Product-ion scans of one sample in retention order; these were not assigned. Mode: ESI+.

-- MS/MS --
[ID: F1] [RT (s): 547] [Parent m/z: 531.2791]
	85.033	9
	91.054	8
	104.064	7
	107.090	10
	109.102	7
	117.070	8
	119.088	100
	120.087	13
	123.081	8
	133.067	24
	134.078	10
	138.962	7
	144.066	8
	146.913	7
	168.065	8
	169.105	8
	172.991	9
	177.093	8
	184.075	10
	189.009	8
	193.014	9
	207.126	10
	215.240	11
	243.905	9
	261.114	7
	269.140	8
	295.198	9
	331.133	8
	389.311	18
	391.324	8
	397.205	8
	411.095	12
	414.330	9
	470.076	7
	492.257	11
	529.415	78

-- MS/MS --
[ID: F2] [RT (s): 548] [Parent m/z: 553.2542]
	107.090	3
	116.032	3
	119.086	3
	120.088	3
	142.939	22
	155.111	4
	164.176	3
	167.072	3
	183.061	2
	186.031	2
	191.001	2
	191.103	2
	199.020	2
	214.026	3
	241.205	3
	254.926	2
	260.003	3
	275.072	3
	281.134	3
	294.222	3
	297.946	2
	299.248	3
	301.211	3
	306.990	3
	313.044	3
	370.336	3
	378.315	2
	392.035	3
	407.728	2
	419.183	16
	479.318	3
	484.014	3
	509.320	3
	531.401	2
	549.408	3
	553.254	100

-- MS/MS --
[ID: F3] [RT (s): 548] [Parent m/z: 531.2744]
	103.062	10
	105.071	11
	107.085	10
	118.908	10
	119.085	100
	121.063	10
	121.098	9
	133.065	18
	134.035	9
	135.079	16
	138.055	10
	143.081	10
	162.992	11
	169.092	12
	184.074	12
	185.032	9
	200.076	9
	206.861	12
	208.942	9
	216.181	12
	231.210	10
	236.166	9
	239.092	9
	250.078	10
	256.136	8
	263.099	10
	263.127	13
	264.129	9
	264.264	8
	299.121	8
	319.148	8
	407.796	12
	430.349	9
	440.737	9
	453.332	9
	529.405	82

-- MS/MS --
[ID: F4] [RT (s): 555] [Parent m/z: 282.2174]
	97.104	12
	102.062	12
	102.088	12
	117.955	11
	119.077	12
	125.131	10
	133.087	9
	134.095	99
	135.099	33
	144.941	10
	147.042	10
	150.033	15
	150.056	16
	163.107	10
	165.085	9
	168.092	11
	169.085	10
	170.087	11
	171.097	13
	173.024	11
	196.113	15
	198.996	9
	208.064	10
	209.097	12
	210.127	41
	211.133	15
	215.885	9
	219.128	10
	233.893	10
	235.882	12
	238.884	13
	242.114	11
	266.181	10
	274.110	12
	280.093	10
	282.216	100

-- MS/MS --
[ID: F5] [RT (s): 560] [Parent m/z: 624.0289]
	331.948	2
	393.967	3
	413.974	3
	415.968	2
	455.982	3
	475.989	4
	477.985	5
	540.000	14
	541.001	2
	558.011	4
	622.024	100
	624.029	3

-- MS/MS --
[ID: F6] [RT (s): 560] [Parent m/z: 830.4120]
	101.866	6
	107.083	5
	131.091	8
	148.120	6
	149.094	10
	161.134	7
	162.139	7
	164.923	6
	183.119	6
	184.072	38
	184.113	7
	217.161	10
	218.161	6
	219.061	5
	261.947	5
	277.101	6
	313.285	6
	366.156	5
	369.342	8
	374.093	7
	374.121	6
	379.144	5
	396.148	5
	422.808	6
	552.197	5
	563.277	6
	576.238	7
	592.258	13
	593.256	14
	596.254	6
	609.267	12
	610.269	6
	687.344	6
	747.019	7
	812.387	10
	830.409	100

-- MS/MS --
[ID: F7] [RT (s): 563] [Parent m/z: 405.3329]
	95.086	11
	142.080	12
	150.089	12
	159.119	10
	164.995	12
	179.976	17
	184.074	12
	193.034	10
	208.043	10
	209.022	10
	213.027	13
	215.039	13
	221.982	11
	225.035	14
	230.986	11
	241.069	13
	245.939	19
	246.198	11
	247.059	12
	247.115	12
	257.832	12
	277.146	10
	293.206	11
	297.271	10
	321.210	15
	322.214	19
	337.215	11
	339.218	21
	340.212	11
	349.369	11
	359.190	13
	391.189	11
	402.231	11
	403.272	11
	403.321	11
	405.335	100

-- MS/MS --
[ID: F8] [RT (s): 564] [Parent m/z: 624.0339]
	393.969	5
	413.977	2
	415.973	3
	455.987	5
	475.993	4
	477.989	6
	540.006	16
	541.009	3
	558.016	4
	622.029	100
	624.031	3

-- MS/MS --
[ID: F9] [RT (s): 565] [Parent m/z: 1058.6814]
	127.041	4
	253.269	3
	264.265	7
	265.257	4
	266.249	3
	272.256	7
	279.796	6
	280.858	4
	282.278	13
	282.343	3
	283.282	4
	300.288	13
	301.294	3
	315.274	3
	318.297	3
	349.235	3
	369.347	4
	431.831	3
	502.409	3
	512.866	3
	518.494	3
	536.505	19
	541.456	3
	554.512	74
	555.516	24
	556.522	8
	557.516	3
	571.494	3
	571.981	4
	572.522	100
	573.526	35
	574.530	12
	576.306	3
	591.213	3
	643.296	3
	807.883	3

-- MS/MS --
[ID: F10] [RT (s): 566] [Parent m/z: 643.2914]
	60.040	4
	98.984	4
	112.966	6
	115.963	31
	133.066	6
	156.991	13
	180.139	4
	192.924	4
	195.921	11
	196.962	4
	206.201	4
	210.933	5
	212.937	4
	213.930	29
	231.943	12
	233.949	5
	236.948	12
	254.957	6
	293.087	5
	309.852	4
	421.248	5
	423.259	6
	436.046	4
	439.315	4
	443.283	5
	449.346	4
	454.290	4
	455.324	4
	466.311	4
	472.310	6
	482.293	4
	523.247	5
	538.256	5
	540.250	6
	599.225	4
	643.290	100

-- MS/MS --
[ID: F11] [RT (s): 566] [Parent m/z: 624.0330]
	331.953	2
	393.970	3
	413.977	3
	455.986	3
	475.992	4
	477.989	6
	540.005	14
	558.017	4
	622.030	100
	624.032	3

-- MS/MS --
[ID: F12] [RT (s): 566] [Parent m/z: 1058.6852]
	211.154	4
	221.145	4
	252.266	4
	264.270	4
	265.244	5
	272.254	7
	282.278	7
	283.282	5
	300.293	13
	317.070	4
	318.310	4
	370.343	4
	370.370	4
	378.180	4
	403.305	4
	436.707	4
	451.379	4
	514.845	4
	518.492	6
	529.182	4
	536.496	18
	537.517	7
	549.893	4
	552.684	4
	554.510	58
	555.516	25
	555.600	6
	556.514	6
	556.598	4
	557.520	4
	572.523	100
	573.532	22
	574.533	14
	602.133	4
	704.893	4
	734.578	8

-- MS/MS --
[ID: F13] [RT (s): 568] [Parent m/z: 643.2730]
	115.962	25
	123.118	7
	137.051	6
	137.133	7
	153.019	7
	184.068	8
	185.074	7
	192.916	14
	194.877	6
	195.954	8
	210.930	7
	213.925	17
	222.032	6
	231.935	19
	236.941	27
	243.204	7
	253.943	7
	254.949	10
	257.241	6
	302.053	7
	330.112	7
	332.254	7
	345.086	7
	390.728	7
	397.231	8
	420.222	6
	421.227	7
	426.253	8
	438.256	6
	438.292	7
	453.263	10
	466.419	6
	519.233	6
	606.657	8
	623.290	9
	643.274	100

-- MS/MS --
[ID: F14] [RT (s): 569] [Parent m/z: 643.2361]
	85.030	4
	115.956	18
	133.967	5
	156.979	9
	173.962	4
	179.092	4
	185.030	4
	195.906	20
	197.012	4
	211.165	6
	211.918	4
	213.911	25
	215.074	4
	228.926	5
	231.920	9
	236.925	11
	237.930	4
	253.086	4
	254.938	12
	265.119	4
	287.248	4
	337.144	4
	375.132	8
	382.199	4
	423.219	5
	424.214	6
	454.267	6
	472.267	7
	484.261	4
	503.062	4
	538.208	6
	542.934	4
	555.445	5
	622.498	4
	640.255	5
	643.235	100

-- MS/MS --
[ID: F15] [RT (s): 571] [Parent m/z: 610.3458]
	98.978	7
	106.044	6
	107.034	5
	109.052	5
	110.970	5
	111.106	10
	121.987	5
	142.153	5
	145.112	5
	150.038	4
	154.995	37
	167.986	6
	173.002	12
	184.989	4
	185.111	5
	212.119	5
	225.988	5
	259.173	5
	266.151	5
	333.318	8
	337.130	5
	340.834	5
	351.346	5
	364.355	7
	390.125	6
	421.356	6
	425.229	5
	425.354	100
	426.356	50
	427.360	7
	438.348	7
	439.352	6
	463.234	5
	505.314	7
	513.859	5
	565.931	6

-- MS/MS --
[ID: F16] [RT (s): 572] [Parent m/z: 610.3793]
	98.981	8
	106.067	5
	111.113	4
	120.955	4
	121.058	4
	138.971	4
	139.104	5
	140.067	4
	140.107	4
	147.112	4
	155.004	21
	167.132	4
	168.000	4
	173.013	19
	184.005	4
	184.064	6
	188.856	5
	193.189	4
	219.913	4
	222.990	4
	226.859	4
	287.089	5
	333.345	6
	351.344	6
	364.382	4
	369.347	5
	425.307	4
	425.378	100
	425.445	6
	426.303	5
	426.380	39
	427.391	12
	438.372	19
	439.374	13
	505.340	8
	520.588	4

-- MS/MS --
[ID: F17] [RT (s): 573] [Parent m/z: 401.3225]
	46.979	13
	95.082	13
	107.080	18
	117.063	13
	117.955	24
	121.099	16
	132.082	27
	133.062	20
	137.131	14
	145.095	19
	149.128	13
	150.122	12
	157.095	20
	158.101	12
	159.963	15
	163.005	19
	163.107	21
	169.095	13
	175.107	14
	183.008	14
	189.117	16
	189.161	20
	191.169	12
	197.125	14
	229.160	13
	235.014	12
	235.158	12
	256.931	13
	271.192	16
	327.247	13
	365.305	16
	381.030	14
	383.314	52
	384.320	16
	390.285	12
	401.321	100

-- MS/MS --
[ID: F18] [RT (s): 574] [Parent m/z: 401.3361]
	91.054	13
	95.086	11
	107.047	12
	107.087	12
	115.962	20
	121.098	15
	133.099	14
	135.116	12
	145.098	24
	146.106	11
	147.113	26
	149.095	23
	149.129	13
	155.083	13
	159.115	22
	161.093	17
	163.145	11
	171.112	14
	173.130	13
	175.109	61
	185.134	15
	191.142	14
	197.127	13
	207.214	12
	211.144	17
	215.138	11
	227.179	15
	247.243	11
	247.930	11
	253.190	14
	303.260	12
	309.254	12
	365.315	22
	383.325	37
	397.957	11
	401.335	100

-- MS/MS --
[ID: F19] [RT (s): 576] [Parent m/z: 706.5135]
	135.115	5
	157.839	6
	161.126	5
	168.063	5
	184.066	8
	240.048	5
	244.217	9
	253.286	6
	254.232	6
	264.257	20
	265.237	7
	279.851	5
	282.265	50
	283.272	11
	284.270	7
	286.224	6
	300.274	40
	301.282	7
	318.285	8
	373.736	6
	387.107	6
	390.203	5
	490.438	9
	491.443	6
	491.553	6
	508.448	15
	509.449	15
	526.459	100
	527.459	29
	527.779	6
	528.458	12
	544.467	32
	545.476	12
	546.477	7
	622.276	6
	703.454	5

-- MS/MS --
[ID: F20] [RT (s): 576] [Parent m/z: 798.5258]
	97.095	4
	124.113	4
	124.996	11
	133.097	4
	149.028	5
	158.039	5
	165.156	4
	184.065	100
	184.105	8
	185.064	6
	185.122	6
	204.074	4
	259.131	5
	267.286	4
	275.268	4
	344.818	4
	348.237	4
	364.183	4
	372.972	4
	382.910	4
	401.327	6
	407.221	4
	414.125	5
	449.040	4
	483.675	4
	501.920	4
	552.217	5
	559.391	4
	659.260	4
	659.349	6
	706.415	4
	713.379	4
	754.320	4
	780.511	13
	781.526	11
	796.353	4

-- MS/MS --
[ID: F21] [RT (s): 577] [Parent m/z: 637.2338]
	147.101	9
	239.021	9
	295.076	3
	296.080	2
	336.985	29
	337.990	5
	393.042	39
	394.046	5
	395.045	2
	469.062	11
	470.068	3
	525.121	38
	526.125	14
	527.127	4
	581.177	100
	582.179	33
	583.184	7
	637.233	35

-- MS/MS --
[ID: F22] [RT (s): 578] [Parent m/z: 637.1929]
	147.091	10
	162.987	2
	239.004	5
	295.056	3
	336.964	42
	337.966	5
	393.016	42
	394.019	6
	469.033	8
	470.037	2
	525.086	39
	526.089	11
	581.140	100
	582.142	32
	583.145	6
	637.192	32

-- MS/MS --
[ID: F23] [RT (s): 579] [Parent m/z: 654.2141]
	147.090	2
	239.002	4
	336.963	16
	337.967	2
	393.017	21
	394.019	3
	469.032	5
	525.086	25
	526.089	7
	581.139	100
	582.142	27
	582.210	2
	583.143	6
	637.190	65
	638.194	30
	639.200	7

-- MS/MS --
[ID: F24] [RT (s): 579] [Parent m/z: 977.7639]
	581.139	8
	582.138	4
	637.190	19
	638.193	9
	659.169	100
	660.172	41
	661.175	10

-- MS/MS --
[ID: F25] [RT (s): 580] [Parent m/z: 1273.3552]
	525.077	3
	581.130	34
	582.132	10
	637.182	100
	638.184	31
	639.186	7

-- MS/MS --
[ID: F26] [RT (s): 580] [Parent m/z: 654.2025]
	147.087	4
	239.000	4
	336.957	13
	337.961	3
	393.009	27
	394.012	3
	449.057	2
	469.026	4
	525.077	33
	526.079	6
	581.129	100
	582.132	31
	583.134	8
	637.181	68
	638.182	22
	639.184	7

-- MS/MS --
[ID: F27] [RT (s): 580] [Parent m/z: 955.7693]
	336.958	2
	393.009	6
	525.078	9
	526.080	3
	581.129	61
	582.132	19
	583.134	3
	637.181	100
	638.184	30
	639.187	7

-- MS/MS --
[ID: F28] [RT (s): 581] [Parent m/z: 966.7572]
	336.957	2
	393.009	6
	525.076	11
	526.079	3
	581.129	56
	582.131	20
	583.133	4
	637.180	100
	638.183	42
	639.184	10
	659.158	88
	660.160	33
	661.161	9
	677.166	2

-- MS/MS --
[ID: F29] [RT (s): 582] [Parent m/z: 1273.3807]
	525.087	4
	581.141	39
	582.144	12
	583.146	2
	637.194	100
	638.196	32
	639.198	7

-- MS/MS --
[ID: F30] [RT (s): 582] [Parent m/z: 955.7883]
	336.963	5
	393.016	8
	525.087	12
	526.091	3
	581.140	71
	582.142	23
	583.144	6
	637.193	100
	638.196	38
	639.197	7

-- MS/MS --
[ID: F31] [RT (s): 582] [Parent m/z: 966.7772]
	336.964	3
	393.018	7
	525.088	11
	526.086	3
	581.140	68
	582.142	18
	583.144	7
	637.192	91
	637.272	3
	638.194	38
	639.200	8
	640.194	3
	659.171	100
	660.173	33
	661.174	10
	662.174	3

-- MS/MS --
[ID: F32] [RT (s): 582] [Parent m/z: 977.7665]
	581.140	6
	582.141	3
	637.194	20
	638.197	6
	659.170	100
	660.174	39
	661.175	9

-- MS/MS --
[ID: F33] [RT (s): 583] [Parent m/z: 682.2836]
	95.073	9
	127.134	9
	141.896	10
	143.061	11
	170.176	9
	174.117	11
	184.052	27
	260.965	14
	295.073	16
	306.983	11
	336.987	21
	337.987	24
	351.292	10
	375.075	9
	393.041	25
	394.050	23
	394.877	9
	395.041	12
	396.039	11
	451.134	9
	525.120	41
	526.126	40
	527.128	18
	561.078	9
	581.175	89
	581.540	9
	582.178	100
	583.181	62
	584.181	16
	637.237	46
	638.231	65
	639.238	35
	639.308	11
	640.239	10
	643.218	9
	660.198	9

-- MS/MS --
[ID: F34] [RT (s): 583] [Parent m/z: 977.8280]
	105.059	8
	127.044	5
	131.022	6
	181.077	6
	184.048	11
	204.064	6
	206.095	7
	272.912	6
	285.976	5
	315.073	6
	331.059	7
	343.239	6
	368.224	8
	398.083	7
	436.080	5
	438.819	7
	450.720	6
	517.568	6
	520.679	7
	563.081	6
	606.957	6
	637.234	17
	638.228	8
	639.266	7
	640.219	5
	642.746	6
	656.220	5
	659.209	100
	659.305	5
	659.704	7
	660.214	55
	661.217	17
	661.649	7
	679.241	6
	696.327	7
	878.960	6

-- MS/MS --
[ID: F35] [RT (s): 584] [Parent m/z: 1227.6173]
	126.040	9
	138.040	10
	163.045	5
	164.048	6
	168.046	8
	186.056	23
	204.064	100
	205.069	7
	252.236	6
	264.238	56
	265.246	10
	266.241	6
	282.252	5
	283.253	5
	366.097	20
	367.092	5
	488.145	5
	490.435	9
	491.453	5
	502.435	24
	502.491	5
	503.449	9
	520.448	95
	521.451	43
	522.454	14
	528.127	5
	538.449	8
	615.709	5
	659.208	6
	682.479	12
	683.483	10
	844.513	11
	1006.552	14
	1007.542	7
	1209.594	6
	1211.628	9

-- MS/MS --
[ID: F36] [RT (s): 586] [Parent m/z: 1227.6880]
	125.003	8
	126.052	8
	138.045	26
	139.053	18
	147.074	9
	150.047	10
	168.057	42
	184.066	17
	186.066	43
	204.074	100
	205.080	10
	211.099	8
	253.881	9
	264.253	56
	265.252	24
	305.963	10
	366.119	89
	367.120	9
	368.138	9
	490.487	9
	502.468	25
	503.476	15
	520.477	96
	521.479	63
	538.487	9
	539.499	8
	592.089	9
	638.416	9
	682.527	12
	700.532	12
	844.553	13
	844.598	13
	845.564	13
	862.583	9
	1006.602	10
	1209.674	9

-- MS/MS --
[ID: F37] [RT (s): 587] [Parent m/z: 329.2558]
	98.981	12
	104.103	8
	105.067	8
	118.968	6
	119.952	6
	124.081	7
	124.995	40
	125.080	6
	130.055	8
	149.124	7
	156.131	7
	165.104	6
	166.152	6
	167.091	6
	167.999	6
	173.162	6
	174.988	6
	184.065	100
	185.068	21
	186.070	7
	195.094	7
	204.856	8
	207.116	15
	213.872	8
	225.891	7
	228.011	6
	236.229	24
	237.223	12
	243.125	7
	256.253	7
	262.901	7
	264.257	41
	265.259	15
	284.898	12
	322.360	8
	327.208	8

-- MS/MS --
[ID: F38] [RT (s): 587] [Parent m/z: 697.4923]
	105.110	6
	146.974	37
	185.065	7
	195.998	5
	253.268	6
	259.989	4
	264.266	5
	277.181	4
	351.106	5
	353.173	5
	394.992	5
	411.178	5
	460.169	5
	475.441	6
	514.437	92
	514.527	5
	515.442	37
	516.448	11
	556.485	4
	568.317	5
	581.214	6
	582.211	4
	608.882	5
	626.031	4
	638.272	4
	638.423	100
	638.505	5
	639.428	32
	640.432	6
	657.233	6
	658.244	6
	659.256	28
	660.272	11
	666.347	4
	686.357	6
	697.489	38

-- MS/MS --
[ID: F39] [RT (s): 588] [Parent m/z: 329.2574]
	93.066	5
	107.057	5
	109.097	6
	121.098	4
	122.107	6
	123.038	5
	124.996	26
	128.959	5
	135.109	4
	137.129	4
	139.105	6
	143.008	6
	148.084	5
	165.105	9
	166.059	7
	184.067	100
	189.104	6
	196.121	5
	218.873	5
	219.880	4
	220.895	4
	230.860	4
	231.129	5
	232.736	5
	233.149	5
	236.227	21
	237.230	5
	244.875	5
	264.259	34
	265.262	17
	279.922	4
	281.291	5
	284.346	5
	285.840	5
	327.179	6
	327.219	5

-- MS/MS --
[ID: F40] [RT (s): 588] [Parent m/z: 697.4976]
	133.065	5
	146.976	56
	184.067	12
	187.081	6
	236.258	5
	267.177	5
	310.166	5
	325.226	5
	332.921	6
	366.754	5
	371.199	5
	377.880	8
	419.325	5
	420.714	5
	474.445	8
	492.456	12
	493.459	7
	514.244	5
	514.440	98
	514.952	5
	515.439	56
	516.450	11
	581.235	11
	602.945	5
	631.182	5
	637.292	8
	638.428	100
	639.429	32
	640.433	10
	657.248	13
	658.249	6
	658.937	6
	659.265	21
	660.265	9
	664.992	6
	697.498	47

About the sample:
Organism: Homo sapiens
Mass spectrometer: maXis
Preparation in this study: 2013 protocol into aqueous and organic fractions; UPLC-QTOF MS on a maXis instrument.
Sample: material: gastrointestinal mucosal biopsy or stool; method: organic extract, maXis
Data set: Human dataset
Tags: Human, Gastrointestinal tract
Repository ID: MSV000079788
